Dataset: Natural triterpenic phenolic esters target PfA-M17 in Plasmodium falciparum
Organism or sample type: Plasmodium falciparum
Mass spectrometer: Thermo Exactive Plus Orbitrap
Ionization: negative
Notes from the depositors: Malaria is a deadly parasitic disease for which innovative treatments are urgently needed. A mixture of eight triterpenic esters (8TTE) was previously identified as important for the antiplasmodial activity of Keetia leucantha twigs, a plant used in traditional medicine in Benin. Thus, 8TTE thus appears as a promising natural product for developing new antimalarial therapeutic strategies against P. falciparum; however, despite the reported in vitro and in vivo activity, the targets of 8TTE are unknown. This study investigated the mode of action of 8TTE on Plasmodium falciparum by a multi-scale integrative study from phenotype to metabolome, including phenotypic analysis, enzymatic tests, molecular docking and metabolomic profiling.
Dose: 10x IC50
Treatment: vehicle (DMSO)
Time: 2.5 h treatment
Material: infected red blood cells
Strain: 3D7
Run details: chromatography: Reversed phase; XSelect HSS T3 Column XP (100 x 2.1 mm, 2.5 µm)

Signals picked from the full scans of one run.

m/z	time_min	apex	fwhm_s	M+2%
454.328	18.18	7.5e5	8	-
482.360	18.18	5.5e5	9	-
443.314	18.19	1.5e6	5	-
261.171	18.19	1.2e6	7	-
484.340	18.20	1.9e6	8	-
256.228	18.20	8.5e5	6	-
471.308	18.21	3.4e6	6	-
332.170	18.21	2.0e6	11	-
497.360	18.21	1.1e6	13	-
624.533	18.21	6.8e5	7	-
529.350	18.22	4.2e6	5	-
523.339	18.22	3.7e6	6	5
471.344	18.22	2.1e6	6	-
470.324	18.22	1.6e6	10	-
304.194	18.22	7.5e5	4	-
555.329	18.22	5.9e5	5	-
542.454	18.22	4.9e5	6	-
317.208	18.23	4.4e6	6	-
282.244	18.23	1.6e6	5	-
362.219	18.23	1.2e6	6	-
512.371	18.23	6.5e5	11	-
453.443	18.23	5.1e5	13	-
457.402	18.24	1.0e6	6	-
451.319	18.24	9.5e5	7	-
284.188	18.25	4.0e6	10	-
255.172	18.25	2.3e6	7	-
303.193	18.25	1.3e6	6	-
593.382	18.25	1.2e6	4	-
315.265	18.25	9.7e5	6	-
411.323	18.26	5.8e5	8	-
401.339	18.28	7.8e5	11	-
315.193	18.28	5.6e5	10	-
527.443	18.29	1.2e6	10	-
457.365	18.29	5.9e5	6	-
332.208	18.29	5.7e5	33	-
485.360	18.29	5.3e5	8	-
278.153	18.29	4.8e5	7	-
499.449	18.29	1.3e6	6	-
513.355	18.29	8.1e5	27	-
368.317	18.30	1.3e6	5	-
564.439	18.30	9.2e5	5	-
529.423	18.30	7.1e5	9	-
342.302	18.30	5.4e5	6	-
397.308	18.31	2.8e6	9	-
453.334	18.31	1.2e6	10	-
506.360	18.31	9.4e5	6	-
283.155	18.31	7.5e5	12	-
493.329	18.31	7.2e5	16	-
298.239	18.31	6.2e5	6	-
310.239	18.31	5.1e5	6	-
468.345	18.32	1.8e6	7	-
286.239	18.32	1.5e6	7	-
284.151	18.32	1.5e6	10	-
425.339	18.32	1.3e6	6	-
285.182	18.32	1.2e6	6	-
328.286	18.32	1.2e6	6	-
279.208	18.32	9.4e5	6	-
353.281	18.32	7.6e5	8	-
481.365	18.32	6.9e5	6	-
327.266	18.32	5.8e5	6	-
526.460	18.32	4.8e5	7	-
421.308	18.33	2.2e6	5	-
301.213	18.33	2.1e6	19	-
294.171	18.33	1.4e6	6	-
442.318	18.33	1.0e6	4	-
338.234	18.33	7.7e5	6	-
481.402	18.33	7.6e5	5	-
395.292	18.34	2.9e6	9	-
332.224	18.34	1.5e6	4	-
456.298	18.34	1.4e6	10	-
454.282	18.34	1.3e6	5	-
474.308	18.34	7.3e5	6	-
468.309	18.35	4.8e6	4	18
256.156	18.35	4.1e6	8	-
469.293	18.35	2.3e6	4	-
412.271	18.35	1.2e6	4	-
526.423	18.35	1.1e6	4	-
452.314	18.35	9.6e5	6	-
277.132	18.35	6.3e5	4	-
530.334	18.35	5.6e5	4	-
268.156	18.36	4.2e6	6	-
437.303	18.36	4.0e6	11	-
438.287	18.36	1.3e6	4	-
260.151	18.37	1.4e6	10	-
536.371	18.37	1.3e6	6	-
251.177	18.38	1.4e6	5	-
573.696	18.38	4.9e5	5	-
266.140	18.39	3.0e6	5	-
482.324	18.39	1.2e6	4	-
293.188	18.39	6.5e5	6	-
550.387	18.39	5.4e5	4	-
451.319	18.40	3.9e6	4	-
468.117	18.40	1.2e6	7	-
487.340	18.40	8.4e5	5	-
453.370	18.40	7.8e5	12	-
440.302	18.40	6.9e5	7	-
458.313	18.40	5.2e5	7	-
311.198	18.41	2.7e6	6	-
543.366	18.41	1.1e6	7	-
459.297	18.41	8.6e5	3	-
